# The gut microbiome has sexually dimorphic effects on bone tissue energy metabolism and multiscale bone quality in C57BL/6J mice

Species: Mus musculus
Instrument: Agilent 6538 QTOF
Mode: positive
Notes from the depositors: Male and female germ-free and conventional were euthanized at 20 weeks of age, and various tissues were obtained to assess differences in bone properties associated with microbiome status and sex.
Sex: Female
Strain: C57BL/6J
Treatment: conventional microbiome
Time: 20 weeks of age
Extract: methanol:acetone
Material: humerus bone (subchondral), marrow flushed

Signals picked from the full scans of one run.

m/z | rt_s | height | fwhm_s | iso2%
113.935 | 762 | 1.1e3 | 7 | -
217.097 | 763 | 4.2e3 | 10 | -
132.003 | 763 | 2.8e3 | 12 | -
220.875 | 763 | 1.5e3 | 14 | -
110.067 | 763 | 9.0e2 | 11 | -
120.968 | 766 | 3.5e3 | 63 | -
150.123 | 766 | 2.7e3 | 158 | -
120.078 | 766 | 1.1e3 | 22 | -
106.062 | 766 | 1.0e3 | 15 | -
141.957 | 767 | 1.9e3 | 22 | -
305.154 | 767 | 1.6e3 | 82 | -
245.133 | 767 | 1.5e3 | 46 | -
110.974 | 767 | 1.5e3 | 18 | -
140.915 | 767 | 1.3e3 | 7 | -
139.100 | 767 | 1.1e3 | 14 | -
200.852 | 769 | 1.3e3 | 29 | -
262.918 | 769 | 1.1e3 | 11 | -
353.263 | 773 | 2.3e3 | 87 | -
164.925 | 774 | 3.4e3 | 281 | -
108.080 | 774 | 2.4e3 | 15 | -
134.940 | 774 | 1.3e3 | 33 | -
241.877 | 774 | 1.1e3 | 14 | -
222.895 | 774 | 9.3e2 | 10 | -
124.163 | 774 | 8.2e2 | 11 | -
193.923 | 776 | 1.5e3 | 10 | -
147.028 | 776 | 9.1e2 | 12 | -
126.124 | 777 | 1.8e3 | 19 | -
125.960 | 777 | 1.3e3 | 18 | -
193.991 | 777 | 8.2e2 | 7 | -
121.086 | 778 | 1.5e3 | 22 | -
256.902 | 778 | 1.0e3 | 20 | -
121.098 | 778 | 9.9e2 | 8 | -
198.125 | 778 | 8.7e2 | 11 | -
244.915 | 780 | 9.4e2 | 14 | -
158.959 | 781 | 1.3e3 | 30 | -
139.104 | 784 | 1.7e3 | 37 | -
295.188 | 784 | 1.1e3 | 26 | -
243.936 | 785 | 1.6e3 | 64 | -
132.063 | 785 | 1.4e3 | 64 | -
126.965 | 786 | 2.8e3 | 20 | -
123.054 | 786 | 1.8e3 | 26 | -
215.119 | 786 | 1.7e3 | 27 | -
160.176 | 786 | 1.1e3 | 20 | -
215.124 | 788 | 1.7e3 | 15 | -
288.918 | 788 | 1.6e3 | 97 | -
134.887 | 788 | 1.5e3 | 12 | -
1521.959 | 788 | 8.0e2 | 12 | -
130.155 | 789 | 2.3e3 | 18 | -
116.928 | 789 | 1.4e3 | 112 | -
215.083 | 789 | 1.4e3 | 10 | -
289.155 | 789 | 1.0e3 | 8 | -
139.002 | 789 | 8.9e2 | 16 | -
193.923 | 791 | 1.9e3 | 15 | -
220.932 | 791 | 1.7e3 | 54 | -
193.904 | 791 | 1.5e3 | 34 | -
158.972 | 791 | 1.2e3 | 16 | -
111.940 | 792 | 2.2e3 | 22 | -
114.914 | 792 | 2.0e3 | 18 | -
193.159 | 792 | 7.8e2 | 11 | -
108.080 | 793 | 2.4e3 | 11 | -
126.961 | 793 | 2.1e3 | 10 | -
616.735 | 793 | 1.1e3 | 10 | -
123.154 | 793 | 1.0e3 | 22 | -
102.123 | 795 | 1.5e3 | 16 | -
122.946 | 796 | 1.6e3 | 11 | -
262.918 | 796 | 1.3e3 | 31 | -
132.899 | 796 | 9.9e2 | 20 | -
245.095 | 797 | 1.7e3 | 154 | -
217.103 | 799 | 4.3e3 | 14 | -
161.977 | 799 | 1.4e3 | 5 | -
204.884 | 799 | 1.3e3 | 45 | -
226.152 | 801 | 1.2e3 | 22 | -
166.133 | 803 | 1.3e3 | 12 | -
226.901 | 803 | 9.8e2 | 12 | -
162.912 | 804 | 1.1e3 | 10 | -
220.880 | 806 | 1.5e3 | 23 | -
125.960 | 806 | 9.5e2 | 11 | -
1521.951 | 806 | 8.6e2 | 11 | -
123.962 | 807 | 2.9e3 | 57 | -
111.943 | 807 | 2.1e3 | 23 | -
198.125 | 807 | 1.1e3 | 16 | -
198.909 | 807 | 1.1e3 | 33 | -
104.104 | 807 | 1.1e3 | 8 | -
109.987 | 807 | 1.0e3 | 16 | -
146.077 | 808 | 1.5e3 | 45 | -
239.234 | 808 | 1.3e3 | 8 | -
289.119 | 808 | 9.8e2 | 12 | -
126.089 | 810 | 9.7e2 | 11 | -
301.134 | 811 | 1.8e3 | 12 | -
105.068 | 811 | 9.6e2 | 11 | -
100.928 | 812 | 1.8e3 | 42 | -
139.104 | 812 | 1.4e3 | 25 | -
297.164 | 812 | 1.3e3 | 42 | -
113.939 | 812 | 1.1e3 | 15 | -
120.968 | 814 | 2.7e3 | 31 | -
114.914 | 814 | 1.8e3 | 7 | -
160.176 | 814 | 1.4e3 | 14 | -
220.927 | 814 | 1.2e3 | 10 | -
100.956 | 815 | 5.5e3 | 12 | -
231.905 | 815 | 2.1e3 | 31 | -
115.975 | 815 | 1.9e3 | 25 | -
353.256 | 815 | 1.8e3 | 11 | -
126.965 | 815 | 1.8e3 | 12 | -
123.054 | 815 | 1.2e3 | 37 | -
162.916 | 815 | 1.2e3 | 10 | -
111.940 | 816 | 2.3e3 | 16 | -
110.067 | 816 | 9.2e2 | 8 | -
217.103 | 818 | 4.1e3 | 15 | -
230.884 | 818 | 1.5e3 | 101 | -
106.062 | 818 | 1.4e3 | 26 | -
110.974 | 818 | 1.1e3 | 10 | -
437.183 | 818 | 9.9e2 | 7 | -
226.152 | 818 | 8.5e2 | 11 | -
137.106 | 819 | 3.6e3 | 78 | -
108.957 | 819 | 3.4e3 | 25 | -
215.119 | 819 | 1.7e3 | 31 | -
114.955 | 821 | 2.1e3 | 19 | -
158.959 | 822 | 1.3e3 | 10 | -
245.127 | 822 | 1.1e3 | 26 | -
123.154 | 823 | 8.4e2 | 15 | -
143.995 | 825 | 2.4e3 | 71 | -
381.291 | 825 | 1.3e3 | 74 | -
128.948 | 825 | 1.0e3 | 18 | -
100.953 | 826 | 7.2e3 | 37 | -
214.915 | 826 | 4.0e3 | 65 | -
166.128 | 826 | 1.4e3 | 30 | -
193.928 | 827 | 1.3e3 | 19 | -
319.219 | 827 | 1.2e3 | 18 | -
174.874 | 827 | 1.1e3 | 16 | -
109.987 | 827 | 8.4e2 | 15 | -
126.961 | 829 | 1.7e3 | 8 | -
218.915 | 829 | 1.6e3 | 33 | -
294.896 | 829 | 1.5e3 | 27 | -
213.886 | 829 | 1.2e3 | 19 | -
162.916 | 829 | 1.2e3 | 64 | -
102.127 | 830 | 1.5e3 | 16 | -
1521.956 | 830 | 8.9e2 | 31 | -
120.964 | 831 | 2.8e3 | 23 | -
285.271 | 831 | 2.3e3 | 14 | -
111.940 | 831 | 1.9e3 | 15 | -
134.093 | 831 | 1.8e3 | 80 | -
226.152 | 831 | 1.2e3 | 7 | -
277.210 | 831 | 9.9e2 | 12 | -
108.077 | 833 | 3.4e3 | 22 | -
175.915 | 833 | 1.6e3 | 83 | -
236.851 | 834 | 1.3e3 | 7 | -
246.906 | 834 | 9.5e2 | 11 | -
217.097 | 835 | 3.2e3 | 11 | -
100.074 | 837 | 1.4e3 | 31 | -
108.961 | 838 | 2.6e3 | 12 | -
214.910 | 838 | 2.5e3 | 11 | -
220.875 | 838 | 1.3e3 | 11 | -
112.109 | 838 | 1.2e3 | 41 | -
134.940 | 838 | 1.1e3 | 14 | -
126.965 | 841 | 2.2e3 | 25 | -
134.891 | 841 | 1.9e3 | 67 | -
162.123 | 841 | 1.3e3 | 44 | -
220.932 | 841 | 1.2e3 | 18 | -
102.940 | 841 | 1.1e3 | 8 | -
301.134 | 842 | 1.6e3 | 40 | -
126.997 | 842 | 1.2e3 | 84 | -
132.099 | 842 | 1.1e3 | 35 | -
297.164 | 844 | 1.3e3 | 49 | -
250.174 | 844 | 1.1e3 | 33 | -
243.888 | 845 | 1.3e3 | 48 | -
262.918 | 845 | 1.2e3 | 26 | -
111.943 | 846 | 1.5e3 | 18 | -
116.102 | 846 | 1.4e3 | 8 | -
245.133 | 848 | 1.1e3 | 40 | -
109.987 | 848 | 8.9e2 | 22 | -
353.263 | 850 | 2.3e3 | 140 | -
114.914 | 852 | 1.8e3 | 105 | -
111.940 | 853 | 1.6e3 | 20 | -
120.078 | 853 | 1.2e3 | 25 | -
123.011 | 853 | 8.8e2 | 11 | -
217.103 | 855 | 4.3e3 | 90 | -
136.996 | 855 | 2.0e3 | 67 | -
123.135 | 855 | 1.7e3 | 168 | -
132.899 | 855 | 1.2e3 | 18 | -
138.994 | 855 | 1.2e3 | 15 | -
296.888 | 855 | 1.0e3 | 15 | -
114.088 | 856 | 1.1e3 | 15 | -
193.928 | 857 | 1.5e3 | 14 | -
105.940 | 857 | 1.5e3 | 14 | -
116.973 | 857 | 1.0e3 | 15 | -
328.866 | 857 | 8.3e2 | 12 | -
285.276 | 859 | 3.0e3 | 23 | -
129.134 | 859 | 1.1e3 | 14 | -
236.851 | 860 | 1.3e3 | 26 | -
146.077 | 860 | 1.3e3 | 19 | -
100.956 | 861 | 5.6e3 | 16 | -
305.154 | 864 | 1.3e3 | 11 | -
134.891 | 865 | 1.9e3 | 57 | -
220.932 | 867 | 1.6e3 | 25 | -
301.134 | 867 | 1.5e3 | 22 | -
158.972 | 868 | 1.8e3 | 99 | -
116.928 | 870 | 1.5e3 | 20 | -
243.936 | 870 | 1.3e3 | 56 | -
250.174 | 870 | 9.7e2 | 11 | -
116.102 | 870 | 8.7e2 | 18 | -
177.955 | 871 | 9.8e2 | 30 | -
114.088 | 872 | 1.1e3 | 16 | -
100.953 | 874 | 4.6e3 | 10 | -
285.271 | 874 | 2.5e3 | 67 | -
123.154 | 874 | 6.7e2 | 15 | -
217.097 | 875 | 4.7e3 | 42 | -
305.148 | 875 | 1.4e3 | 12 | -
295.188 | 875 | 1.2e3 | 11 | -
124.959 | 876 | 2.8e3 | 11 | -
285.276 | 876 | 2.6e3 | 12 | -
126.961 | 876 | 1.8e3 | 10 | -
148.110 | 878 | 1.7e3 | 30 | -
158.959 | 878 | 1.3e3 | 14 | -
256.902 | 879 | 1.2e3 | 7 | -
146.077 | 880 | 1.6e3 | 7 | -
262.918 | 880 | 1.3e3 | 12 | -
174.874 | 880 | 1.3e3 | 79 | -
124.036 | 880 | 9.1e2 | 12 | -
243.888 | 880 | 9.0e2 | 11 | -
123.966 | 882 | 2.1e3 | 23 | -
139.104 | 882 | 1.4e3 | 27 | -
240.953 | 882 | 1.2e3 | 26 | -
289.155 | 883 | 1.3e3 | 26 | -
204.884 | 883 | 1.2e3 | 38 | -
158.976 | 885 | 1.6e3 | 15 | -
106.062 | 885 | 1.3e3 | 41 | -
162.123 | 885 | 1.2e3 | 16 | -
110.067 | 885 | 1.2e3 | 11 | -
158.963 | 885 | 1.2e3 | 12 | -
193.923 | 886 | 1.3e3 | 26 | -
123.962 | 887 | 2.3e3 | 12 | -
124.012 | 887 | 1.9e3 | 99 | -
116.102 | 889 | 1.4e3 | 12 | -
161.977 | 889 | 1.1e3 | 38 | -
1521.954 | 890 | 1.1e3 | 112 | -
128.069 | 890 | 8.1e2 | 8 | -
110.941 | 891 | 1.7e3 | 23 | -
136.996 | 893 | 2.5e3 | 20 | -
218.915 | 893 | 1.2e3 | 14 | -
236.851 | 894 | 1.4e3 | 14 | -
297.164 | 894 | 1.0e3 | 5 | -
120.968 | 895 | 3.2e3 | 74 | -
289.119 | 895 | 8.4e2 | 14 | -
111.940 | 897 | 2.1e3 | 27 | -
148.110 | 897 | 1.5e3 | 14 | -
288.918 | 897 | 1.3e3 | 29 | -
102.940 | 897 | 9.8e2 | 11 | -
109.987 | 897 | 9.2e2 | 16 | -
270.912 | 897 | 8.4e2 | 10 | -
114.955 | 898 | 1.5e3 | 14 | -
168.951 | 898 | 1.4e3 | 26 | -
161.981 | 898 | 1.2e3 | 15 | -
258.247 | 898 | 1.1e3 | 37 | -
123.007 | 898 | 1.0e3 | 19 | -
148.906 | 900 | 2.3e3 | 50 | -
115.975 | 900 | 1.6e3 | 143 | -
381.291 | 900 | 1.3e3 | 26 | -
102.951 | 900 | 1.3e3 | 10 | -
112.109 | 900 | 1.2e3 | 38 | -
291.187 | 900 | 1.1e3 | 12 | -
164.992 | 901 | 1.4e3 | 18 | -
106.062 | 901 | 1.3e3 | 80 | -
245.133 | 901 | 1.2e3 | 29 | -
193.928 | 901 | 1.1e3 | 23 | -
285.276 | 904 | 2.1e3 | 18 | -
231.900 | 904 | 1.1e3 | 10 | -
259.108 | 904 | 9.3e2 | 10 | -
267.113 | 906 | 1.5e3 | 42 | -
217.097 | 908 | 4.0e3 | 10 | -
141.957 | 908 | 2.2e3 | 19 | -
218.915 | 908 | 1.3e3 | 10 | -
162.916 | 908 | 1.0e3 | 25 | -
137.106 | 909 | 2.7e3 | 44 | -
204.889 | 909 | 1.1e3 | 15 | -
111.943 | 909 | 1.1e3 | 11 | -
114.955 | 910 | 1.8e3 | 40 | -
414.266 | 910 | 8.4e2 | 14 | -
141.953 | 912 | 1.8e3 | 16 | -
285.271 | 913 | 2.9e3 | 30 | -
146.077 | 913 | 1.6e3 | 15 | -
212.140 | 913 | 1.1e3 | 31 | -
100.939 | 913 | 1.1e3 | 16 | -
126.997 | 915 | 1.1e3 | 30 | -
319.219 | 915 | 9.0e2 | 26 | -
138.101 | 916 | 7.0e3 | 61 | -
114.088 | 916 | 1.4e3 | 20 | -
256.902 | 916 | 1.2e3 | 15 | -
139.002 | 916 | 1.0e3 | 16 | -
141.957 | 919 | 2.1e3 | 7 | -
215.119 | 919 | 1.5e3 | 7 | -
297.164 | 919 | 1.3e3 | 44 | -
162.123 | 919 | 1.1e3 | 11 | -
193.923 | 920 | 1.7e3 | 22 | -
193.972 | 920 | 1.1e3 | 10 | -
200.901 | 921 | 8.3e2 | 11 | -
173.076 | 923 | 1.4e3 | 10 | -
126.957 | 923 | 1.3e3 | 15 | -
130.155 | 924 | 1.6e3 | 65 | -
245.095 | 924 | 1.3e3 | 20 | -
289.119 | 924 | 1.2e3 | 12 | -
134.891 | 925 | 1.6e3 | 18 | -
100.074 | 925 | 1.1e3 | 12 | -
250.174 | 925 | 1.1e3 | 29 | -
175.915 | 927 | 2.1e3 | 12 | -
291.187 | 927 | 1.2e3 | 20 | -
218.915 | 927 | 9.2e2 | 5 | -
139.002 | 928 | 1.6e3 | 12 | -
243.936 | 928 | 1.4e3 | 46 | -
158.959 | 928 | 1.4e3 | 14 | -
168.951 | 928 | 1.1e3 | 16 | -
108.077 | 929 | 1.9e3 | 20 | -
111.940 | 929 | 1.7e3 | 23 | -
124.148 | 929 | 1.2e3 | 12 | -
102.127 | 931 | 1.8e3 | 42 | -
295.188 | 931 | 1.2e3 | 16 | -
193.991 | 931 | 1.1e3 | 12 | -
270.912 | 931 | 1.1e3 | 20 | -
230.884 | 932 | 1.8e3 | 44 | -
148.110 | 932 | 1.6e3 | 27 | -
277.210 | 932 | 8.0e2 | 11 | -
245.106 | 932 | 8.0e2 | 8 | -
305.154 | 934 | 1.4e3 | 31 | -
240.953 | 934 | 1.4e3 | 29 | -
128.948 | 934 | 1.1e3 | 12 | -
231.905 | 935 | 2.3e3 | 41 | -
183.971 | 935 | 8.6e2 | 10 | -
130.982 | 936 | 1.2e3 | 11 | -
296.888 | 936 | 1.0e3 | 8 | -
162.123 | 936 | 1.0e3 | 20 | -
204.884 | 936 | 9.2e2 | 7 | -
100.928 | 938 | 1.8e3 | 97 | -
244.915 | 939 | 2.7e3 | 84 | -
130.155 | 939 | 2.1e3 | 19 | -
132.099 | 939 | 9.1e2 | 41 | -
123.962 | 940 | 2.7e3 | 41 | -
168.946 | 942 | 2.1e3 | 5 | -
126.965 | 942 | 1.4e3 | 19 | -
152.901 | 942 | 1.3e3 | 15 | -
285.276 | 943 | 2.5e3 | 37 | -
215.124 | 943 | 1.4e3 | 11 | -
108.080 | 943 | 1.3e3 | 10 | -
139.104 | 943 | 1.3e3 | 23 | -
256.902 | 943 | 8.3e2 | 8 | -
288.918 | 944 | 1.2e3 | 27 | -
123.007 | 944 | 9.3e2 | 23 | -
120.952 | 944 | 8.1e2 | 12 | -
114.951 | 946 | 1.5e3 | 8 | -
110.067 | 946 | 1.2e3 | 22 | -
161.977 | 947 | 1.5e3 | 50 | -
134.940 | 947 | 1.4e3 | 27 | -
164.992 | 947 | 1.3e3 | 12 | -
108.077 | 949 | 1.9e3 | 84 | -
126.957 | 949 | 1.8e3 | 11 | -
198.909 | 949 | 1.6e3 | 69 | -
305.148 | 950 | 1.6e3 | 14 | -
113.939 | 950 | 1.5e3 | 7 | -
139.002 | 950 | 1.2e3 | 11 | -
126.062 | 950 | 1.2e3 | 31 | -
305.239 | 950 | 1.0e3 | 15 | -
137.106 | 951 | 2.4e3 | 34 | -
193.923 | 951 | 1.5e3 | 53 | -
300.910 | 951 | 1.0e3 | 11 | -
138.961 | 953 | 8.9e2 | 11 | -
136.996 | 954 | 2.9e3 | 57 | -
124.036 | 954 | 8.3e2 | 11 | -
141.953 | 955 | 2.7e3 | 12 | -
120.964 | 955 | 2.5e3 | 20 | -
126.961 | 955 | 1.7e3 | 11 | -
158.959 | 955 | 1.4e3 | 15 | -
168.951 | 955 | 1.3e3 | 15 | -
193.991 | 955 | 1.3e3 | 52 | -
245.133 | 955 | 1.1e3 | 12 | -
162.123 | 955 | 1.0e3 | 5 | -
178.024 | 955 | 7.6e2 | 10 | -
102.951 | 957 | 1.4e3 | 40 | -
100.074 | 958 | 1.6e3 | 48 | -
116.992 | 958 | 1.2e3 | 14 | -
120.949 | 958 | 1.1e3 | 11 | -
158.972 | 959 | 1.5e3 | 15 | -
141.957 | 961 | 2.0e3 | 16 | -
183.976 | 961 | 1.1e3 | 16 | -
177.955 | 961 | 8.4e2 | 15 | -
217.103 | 962 | 3.8e3 | 22 | -
214.136 | 962 | 1.9e3 | 75 | -
108.080 | 962 | 1.6e3 | 10 | -
111.943 | 962 | 1.6e3 | 16 | -
218.915 | 964 | 1.1e3 | 29 | -
174.874 | 964 | 1.1e3 | 8 | -
262.918 | 964 | 9.6e2 | 25 | -
220.880 | 966 | 1.5e3 | 5 | -
160.176 | 966 | 1.4e3 | 27 | -
111.940 | 968 | 1.5e3 | 23 | -
130.982 | 968 | 1.1e3 | 12 | -
215.119 | 969 | 1.8e3 | 61 | -
110.974 | 969 | 1.1e3 | 14 | -
168.951 | 970 | 1.8e3 | 15 | -
114.088 | 970 | 1.2e3 | 8 | -
102.937 | 970 | 1.1e3 | 8 | -
149.021 | 970 | 9.6e2 | 25 | -
305.148 | 972 | 1.6e3 | 18 | -
